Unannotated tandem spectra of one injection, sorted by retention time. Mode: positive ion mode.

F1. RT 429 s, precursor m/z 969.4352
strong (>30%): 349.108 367.119 385.130 403.142 659.267 660.268 677.278 678.280
medium (5-30%): 368.128 386.135 404.145 659.770 679.276 969.436

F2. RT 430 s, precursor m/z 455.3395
strong (>30%): 455.333
medium (5-30%): 133.087 400.234 453.255 453.313
weak (<5%): 162.100 166.087 187.028 221.138 225.123 251.035 351.199 446.819 452.832

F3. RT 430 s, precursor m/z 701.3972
strong (>30%): 102.068 124.081 133.086 177.111 221.137 311.161 659.255 699.879
medium (5-30%): 146.094 309.193 339.141 546.311 546.813 699.740

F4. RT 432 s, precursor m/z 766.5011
strong (>30%): 333.147 455.333
medium (5-30%): 133.085 177.112 334.151 456.340
weak (<5%): 102.068 124.082 146.096 178.114 221.139 265.168 335.156 457.336

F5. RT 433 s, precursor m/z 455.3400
strong (>30%): 455.335
medium (5-30%): 269.243 311.164 430.119 452.333
weak (<5%): 132.995 151.007 178.116 189.136 260.068 262.083 267.145 314.965 432.120

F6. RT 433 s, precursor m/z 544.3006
strong (>30%): 333.028 351.153 413.217 413.718
medium (5-30%): 139.038 176.987 194.996 213.007 231.018 315.018 337.135 351.658 414.225 457.146

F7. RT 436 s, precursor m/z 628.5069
strong (>30%): 133.015 144.002 177.018 188.002 210.008 221.020 232.007 243.022 611.150
medium (5-30%): 124.014 146.017 166.001 199.018 265.025

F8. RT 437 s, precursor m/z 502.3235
strong (>30%): 141.039
medium (5-30%): 112.026 113.028 126.970 138.982 141.070 142.043 205.984 231.955 262.989 281.886 322.835 432.452
weak (<5%): 203.970

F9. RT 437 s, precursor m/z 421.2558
strong (>30%): 231.952 249.954
medium (5-30%): 104.978 176.975 202.964 203.972 204.978 232.953 250.956 251.958 271.929 277.919 286.919 383.990

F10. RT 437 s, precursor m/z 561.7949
strong (>30%): 231.953 261.915 279.915 286.918 341.883 449.424 505.459 505.954
medium (5-30%): 205.988 232.954 243.917 305.882 306.883 466.893

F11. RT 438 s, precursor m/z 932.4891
strong (>30%): 231.830 249.821 750.579 751.078 751.576 752.074
medium (5-30%): 306.689 528.540 568.673 749.073 749.583 750.082 752.577 753.079

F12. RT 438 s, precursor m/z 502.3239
strong (>30%): 140.964
medium (5-30%): 111.969 286.768
weak (<5%): 120.902 121.914 138.903 138.973 140.936 141.917 141.962 203.862 244.785 394.222 398.765

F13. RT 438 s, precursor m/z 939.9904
strong (>30%): 231.830 249.820 577.659 578.162 758.073 758.571
medium (5-30%): 232.830 525.534 526.547 578.661 587.470 757.069 759.073 759.575

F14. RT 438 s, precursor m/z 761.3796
strong (>30%): 399.955
medium (5-30%): 231.951 400.955 401.957
weak (<5%): 133.013 402.957 586.821 758.152

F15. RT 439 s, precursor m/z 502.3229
strong (>30%): 141.039
medium (5-30%): 112.027 142.045 231.953 249.945 277.919 337.889 368.843 393.923
weak (<5%): 194.891 205.987 268.907 449.963 450.486

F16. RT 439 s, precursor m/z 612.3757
strong (>30%): 120.964 138.965 231.951 249.952
medium (5-30%): 102.014 133.015 139.971 175.003 203.971 262.882 265.026 287.018 309.024 501.831

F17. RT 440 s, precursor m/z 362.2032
strong (>30%): 232.076 250.087
medium (5-30%): 105.033 203.073 204.081 233.079 251.090 360.367
weak (<5%): 163.075 177.070 178.074 205.082 252.094

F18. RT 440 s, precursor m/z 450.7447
strong (>30%): 435.367
medium (5-30%): 119.087 189.013 239.151 253.175 272.961 279.042 328.897 395.181 418.101 426.121 427.119 436.368 450.745

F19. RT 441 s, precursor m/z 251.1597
strong (>30%): 121.028 139.039 203.074 232.076 233.078
medium (5-30%): 105.032 122.031 140.042 169.065 176.064 177.072 183.103 204.079 205.090

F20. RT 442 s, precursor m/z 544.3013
strong (>30%): 413.216 413.718
medium (5-30%): 125.133 139.040 176.986 194.997 213.010 315.019 333.028 351.154 351.655 414.220 414.719 457.153

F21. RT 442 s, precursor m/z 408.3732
strong (>30%): 195.124 391.341
medium (5-30%): 107.972 121.028 125.137 139.040 197.051 197.221 299.042 300.045 301.051 303.292 318.052 392.343

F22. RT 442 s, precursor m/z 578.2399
strong (>30%): 267.984 284.984 285.991 329.982 454.107
medium (5-30%): 210.967 229.999 294.978 299.973 302.994 304.000 330.984 455.113 456.107

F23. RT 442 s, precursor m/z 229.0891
strong (>30%): 151.038 229.086
medium (5-30%): 95.047 105.034 163.948 203.076 204.080
weak (<5%): 107.042 108.021 140.963 152.046 176.068 179.053 182.967

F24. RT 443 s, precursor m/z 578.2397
strong (>30%): 267.981 285.992 329.983 330.984 454.108
medium (5-30%): 230.000 284.984 294.981 299.970 302.994 304.004 327.987 455.109 578.232

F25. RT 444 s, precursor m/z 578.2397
strong (>30%): 285.993 329.982 454.106
medium (5-30%): 267.982 284.988 294.983 299.971 302.996 303.998 330.987 332.987 347.998 455.108 457.123

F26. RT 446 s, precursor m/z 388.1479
strong (>30%): 91.056 167.033 194.996 232.870 237.949 242.011 243.945 247.163 258.064 296.334 319.113 335.233 365.127 385.200

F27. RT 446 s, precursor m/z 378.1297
strong (>30%): 232.077 250.086 251.087
medium (5-30%): 106.036 119.085 157.028 177.066 178.073 203.075 204.082 204.115 205.079 235.986 246.089

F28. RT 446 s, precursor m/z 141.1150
strong (>30%): 121.029
medium (5-30%): 112.085 122.031 139.041 141.115
weak (<5%): 74.943 120.862 138.840

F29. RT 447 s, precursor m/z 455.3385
strong (>30%): 129.956 133.082 161.102 176.990 178.009 213.108 233.231 273.026 368.822 413.184 453.309

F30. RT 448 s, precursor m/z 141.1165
strong (>30%): 121.028
medium (5-30%): 112.086 122.030 139.038 139.088 141.113
weak (<5%): 113.090

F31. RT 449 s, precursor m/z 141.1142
strong (>30%): 121.029 122.031
medium (5-30%): 101.951 107.087 112.086 128.963 141.113
weak (<5%): 139.042

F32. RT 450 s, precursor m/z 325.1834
strong (>30%): 101.945 149.059 151.115 161.099 191.068 203.111 213.010 231.020 241.044 261.895 285.150 285.281 303.280 323.221

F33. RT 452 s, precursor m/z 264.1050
strong (>30%): 121.029 139.039
medium (5-30%): 105.038 122.034 125.132 140.043 203.074 246.092 247.098
weak (<5%): 93.032 139.077 190.001 191.025 248.096

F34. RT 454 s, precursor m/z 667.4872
strong (>30%): 667.480
medium (5-30%): 98.029 124.024 127.042 133.086 145.045 177.116 302.937 325.115 487.315 489.431 578.715 631.012 659.985

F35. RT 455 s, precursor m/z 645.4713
strong (>30%): 333.147 645.465
medium (5-30%): 120.088 124.081 133.088 177.109 334.148 337.102 594.358 636.957 637.462 640.426 642.527 643.516

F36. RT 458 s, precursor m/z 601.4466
strong (>30%): 601.441
medium (5-30%): 124.080 133.087 146.098 175.096 178.881 195.122 272.076 423.922 464.177 592.925 593.431 593.929 598.482

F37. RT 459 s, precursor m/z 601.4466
strong (>30%): 601.440
medium (5-30%): 124.086 133.088 166.091 177.109 178.113 299.958 383.906 534.042 592.928 593.429 593.933 594.416 599.452

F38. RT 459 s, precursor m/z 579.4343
strong (>30%): 579.430
medium (5-30%): 117.089 133.088 134.086 139.147 146.185 161.125 230.157 243.942 252.073 348.154 551.316 570.911 571.408

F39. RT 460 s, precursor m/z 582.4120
strong (>30%): 579.426 579.924 580.433 582.405
medium (5-30%): 97.102 133.081 221.099 278.146 497.116 570.917 571.916 573.390 578.801 580.514

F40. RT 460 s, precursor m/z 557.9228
strong (>30%): 102.068 371.103 372.102 373.098 548.900 549.396 549.902 551.381 557.916
medium (5-30%): 107.970 177.113 358.073 540.396 554.565

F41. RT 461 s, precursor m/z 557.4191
strong (>30%): 557.413
medium (5-30%): 177.110 223.067 371.105 548.897 549.396 549.902 551.382 551.876
weak (<5%): 102.066 133.088 199.116 221.144 226.041

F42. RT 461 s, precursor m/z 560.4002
strong (>30%): 549.404 557.417 557.917 560.396
medium (5-30%): 223.064 322.246 358.066 377.219 548.904 549.910 551.384 551.886 558.317 558.417

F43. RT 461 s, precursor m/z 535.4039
strong (>30%): 526.888 527.387 535.404
medium (5-30%): 162.121 265.171 313.312 317.694 414.775 519.382 520.905 527.905 529.368 532.292 533.872

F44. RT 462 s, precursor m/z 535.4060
strong (>30%): 526.885 527.388 535.402
medium (5-30%): 133.083 146.094 410.280 414.759 414.799 415.267 418.231 430.328 527.524 527.889 529.364

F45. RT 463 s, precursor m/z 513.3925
strong (>30%): 504.873 507.350 513.386
medium (5-30%): 102.066 111.118 133.087 212.952 368.895 384.241 483.373 505.376 505.873 506.372 507.853

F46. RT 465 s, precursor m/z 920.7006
strong (>30%): 238.954 245.940 250.914 319.933 339.942 341.929 413.938 453.954 545.954 565.963 566.958 657.959 677.969 789.991

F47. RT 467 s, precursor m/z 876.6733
strong (>30%): 133.085 141.161 242.940 258.988 265.164 313.313 316.748 354.839 358.341 417.251 474.791 859.630 873.682

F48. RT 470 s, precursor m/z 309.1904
strong (>30%): 135.046 161.098
medium (5-30%): 98.976 176.966 177.055 178.966 211.139 259.170 268.185 277.172 278.010 282.731 288.699 294.900

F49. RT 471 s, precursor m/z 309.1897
strong (>30%): 135.045 161.094 250.173 259.182 277.183
medium (5-30%): 109.067 110.104 136.054 176.969 187.159 238.983 279.710 279.793 291.900

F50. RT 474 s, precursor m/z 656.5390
strong (>30%): 639.505 656.532
medium (5-30%): 133.085 212.128 221.138 240.146 265.157 309.181 313.312 353.218 357.341 358.343 640.505 654.437

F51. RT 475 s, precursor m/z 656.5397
strong (>30%): 639.505 656.531
medium (5-30%): 133.090 164.058 177.112 221.142 235.794 265.157 313.315 314.311 421.992 640.518 647.751 648.763

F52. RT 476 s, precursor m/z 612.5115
strong (>30%): 595.476 612.505
medium (5-30%): 111.116 133.086 177.112 221.139 314.315 357.339 369.349 371.227 507.423 596.480 597.478 598.489

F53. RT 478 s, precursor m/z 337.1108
strong (>30%): 98.974 136.967 150.063 161.097 163.079 180.921 294.119 299.154 312.945 319.283

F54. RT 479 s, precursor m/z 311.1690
strong (>30%): 135.043 161.096
medium (5-30%): 99.063 105.070 118.076 133.104 136.048 146.075 150.068 162.123 177.055 203.105 204.115 309.136

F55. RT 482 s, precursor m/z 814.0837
strong (>30%): 814.072
medium (5-30%): 131.071 133.087 144.072 177.112 253.285
weak (<5%): 124.081 146.100 157.080 221.141 267.176 456.333 612.318 812.327

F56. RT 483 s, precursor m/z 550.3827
strong (>30%): 542.718 543.054 543.391 544.373 544.704 548.395 548.724 550.378
medium (5-30%): 199.132 333.185 544.048 544.285 545.040 546.369

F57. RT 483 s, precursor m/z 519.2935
strong (>30%): 519.289
medium (5-30%): 133.086 146.098 166.091 173.112 175.114 177.113
weak (<5%): 191.019 221.138 232.124 377.192 385.173 442.304 503.294

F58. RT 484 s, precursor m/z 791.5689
strong (>30%): 791.561
medium (5-30%): 133.086 177.112
weak (<5%): 102.072 117.089 146.091 178.118 221.139 222.138 411.331 421.239 545.928 753.520 783.044

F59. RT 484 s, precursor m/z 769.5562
strong (>30%): 769.546
medium (5-30%): 102.067 133.086 166.088 177.114 188.100 333.193
weak (<5%): 99.119 124.082 159.103 199.096 221.138 336.756 761.528

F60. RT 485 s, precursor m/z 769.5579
strong (>30%): 769.547
medium (5-30%): 133.085
weak (<5%): 89.059 117.090 124.082 144.080 146.094 155.099 161.112 177.112 178.113 221.139 377.211 762.054

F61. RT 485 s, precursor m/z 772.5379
strong (>30%): 769.549 770.049 770.552
medium (5-30%): 133.085 175.098 177.113
weak (<5%): 117.088 144.078 155.097 166.090 221.138 377.215 514.400 761.554

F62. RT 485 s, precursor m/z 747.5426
strong (>30%): 747.535
medium (5-30%): 133.085 177.112
weak (<5%): 124.079 131.069 188.098 221.139 265.159 307.180 341.340 377.207 421.240 739.021 739.524

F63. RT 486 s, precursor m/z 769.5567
strong (>30%): 133.085 769.546
medium (5-30%): 97.102 102.072 124.083 155.102 166.085 177.112 200.135 435.063 449.272 465.158 730.488 761.037

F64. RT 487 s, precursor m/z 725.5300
strong (>30%): 725.521
medium (5-30%): 133.086
weak (<5%): 102.068 117.092 124.079 135.101 144.078 166.092 177.112 188.101 221.139 333.182 377.208 717.509

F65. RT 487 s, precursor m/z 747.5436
strong (>30%): 747.534
medium (5-30%): 117.091 133.085 146.093 177.113
weak (<5%): 102.071 161.120 199.125 266.107 415.260 421.237 676.914 739.012 739.523

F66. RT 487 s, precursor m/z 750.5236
strong (>30%): 747.534 748.033 748.538
medium (5-30%): 133.085 168.106 199.124 421.244 747.461
weak (<5%): 117.097 122.063 134.093 177.112 314.252 657.278

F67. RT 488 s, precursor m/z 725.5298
strong (>30%): 725.522
medium (5-30%): 124.078 133.086
weak (<5%): 107.969 134.093 177.114 188.112 221.141 341.343 377.214 683.655 717.015 717.517 718.018

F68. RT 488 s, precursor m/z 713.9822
strong (>30%): 713.974
medium (5-30%): 102.069 117.092 131.070 133.086 177.113 312.292 627.301 663.850 672.922 705.972 709.970 710.469 711.908

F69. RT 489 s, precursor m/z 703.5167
strong (>30%): 703.508
medium (5-30%): 133.086
weak (<5%): 102.066 124.081 131.070 144.079 146.095 177.111 178.113 222.141 333.187 529.374 694.992 695.495

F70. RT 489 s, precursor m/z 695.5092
strong (>30%): 691.960 692.459 692.960 695.505
medium (5-30%): 124.081 133.086 177.108 273.188 333.151 337.101 609.366 664.424 693.467 693.970

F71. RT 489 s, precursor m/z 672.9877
strong (>30%): 669.942 672.983
medium (5-30%): 102.068 124.080 133.084 186.121 240.116 301.209 317.708 367.270 504.778 670.443 670.953 671.464

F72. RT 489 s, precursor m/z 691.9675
strong (>30%): 691.959
medium (5-30%): 89.058 117.091 133.086 177.113 359.199 664.442 683.444 683.952 687.952 688.447 688.488 688.984 689.492

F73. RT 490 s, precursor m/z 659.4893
strong (>30%): 659.483
medium (5-30%): 133.087 650.971 651.468
weak (<5%): 102.068 117.092 124.082 144.077 155.099 177.111 333.184 377.211 651.974 652.455

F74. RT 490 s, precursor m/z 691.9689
strong (>30%): 691.961
medium (5-30%): 109.103 133.085 235.078 240.104 284.143 359.199 383.131 439.224 464.567 632.976 661.412 661.927 687.953

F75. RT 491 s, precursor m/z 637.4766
strong (>30%): 637.470
medium (5-30%): 133.087 177.114 628.957 629.458
weak (<5%): 102.066 117.093 124.080 131.070 134.088 144.076 221.137 629.959 631.437

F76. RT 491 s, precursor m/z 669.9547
strong (>30%): 669.946
medium (5-30%): 133.085 135.066 177.113 198.082 215.072 360.032 443.849 554.154 627.222 651.444 661.930 665.941 666.440

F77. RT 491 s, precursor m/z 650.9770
strong (>30%): 647.934 648.436 648.938 650.969
medium (5-30%): 148.970 161.047 177.115 184.055 287.185 377.212 459.290 517.453 639.432 649.442

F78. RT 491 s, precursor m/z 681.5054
strong (>30%): 111.072 111.124 133.086 177.115 206.057 243.151 338.108 339.371 642.424 642.922 648.402 675.475 678.907 679.481

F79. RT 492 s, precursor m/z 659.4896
strong (>30%): 659.482
medium (5-30%): 133.085 177.112 650.972
weak (<5%): 102.069 124.079 146.096 221.142 377.212 620.901 651.467 651.971 653.437 657.505

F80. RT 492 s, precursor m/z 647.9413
strong (>30%): 647.934
medium (5-30%): 133.088 134.097 284.144 337.102 393.190 516.820 617.904 621.403 639.894 640.411 643.933 644.018 645.273

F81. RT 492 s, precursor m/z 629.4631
strong (>30%): 626.419 626.920 629.456
medium (5-30%): 133.087 178.121 199.127 221.136 341.336 502.810 617.405 625.921 626.481 627.423 627.927

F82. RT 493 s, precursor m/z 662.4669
strong (>30%): 659.484 659.985 660.486 662.460
medium (5-30%): 102.069 133.087 177.115 188.098 298.170 650.973 651.487 653.450 660.055 660.903

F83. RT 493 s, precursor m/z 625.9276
strong (>30%): 625.922
medium (5-30%): 133.086 177.110 223.064 355.067 617.402
weak (<5%): 117.090 195.132 342.402 371.105 372.096 622.419 622.966 623.579

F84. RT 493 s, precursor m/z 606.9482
strong (>30%): 606.942
medium (5-30%): 133.086 177.112 221.144 317.693 341.337 353.210 364.922 458.872 480.804 603.911 604.400 604.901 605.408

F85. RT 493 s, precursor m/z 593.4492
strong (>30%): 593.443
medium (5-30%): 133.085 584.930 585.432 585.934 587.406
weak (<5%): 102.067 124.080 134.086 177.113 421.243 525.285 576.917 587.907

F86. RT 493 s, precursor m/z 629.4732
strong (>30%): 625.918 626.421 626.924 629.470
medium (5-30%): 133.089 223.063 355.069 357.060 371.101 502.810 598.395 626.519 627.423 627.913

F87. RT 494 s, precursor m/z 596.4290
strong (>30%): 593.444 593.944 594.445 596.422
medium (5-30%): 133.085 177.113 584.929 585.432 585.930 587.409 587.911
weak (<5%): 102.066 221.139 586.429

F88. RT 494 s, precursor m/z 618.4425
strong (>30%): 615.456 615.958 616.459 618.435
medium (5-30%): 133.086 177.112 606.940 607.448
weak (<5%): 377.217 607.941 608.450 609.416

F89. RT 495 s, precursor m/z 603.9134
strong (>30%): 603.908
medium (5-30%): 133.085 177.110 596.403 596.907 598.947
weak (<5%): 102.066 243.141 341.336 372.190 405.750 469.289 593.883 595.891

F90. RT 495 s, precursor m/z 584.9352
strong (>30%): 573.385 581.894 582.396 582.488 582.899 584.931
medium (5-30%): 133.088 377.218 385.376 450.281 573.879 576.414 576.934 583.399

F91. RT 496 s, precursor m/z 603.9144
strong (>30%): 603.908
medium (5-30%): 107.970 124.079 133.083 182.064 328.184 330.211 410.796 481.225 576.889 584.387 595.394 595.895 600.414

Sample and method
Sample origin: Homo sapiens
MS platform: maXis
This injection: material: skin swab
Data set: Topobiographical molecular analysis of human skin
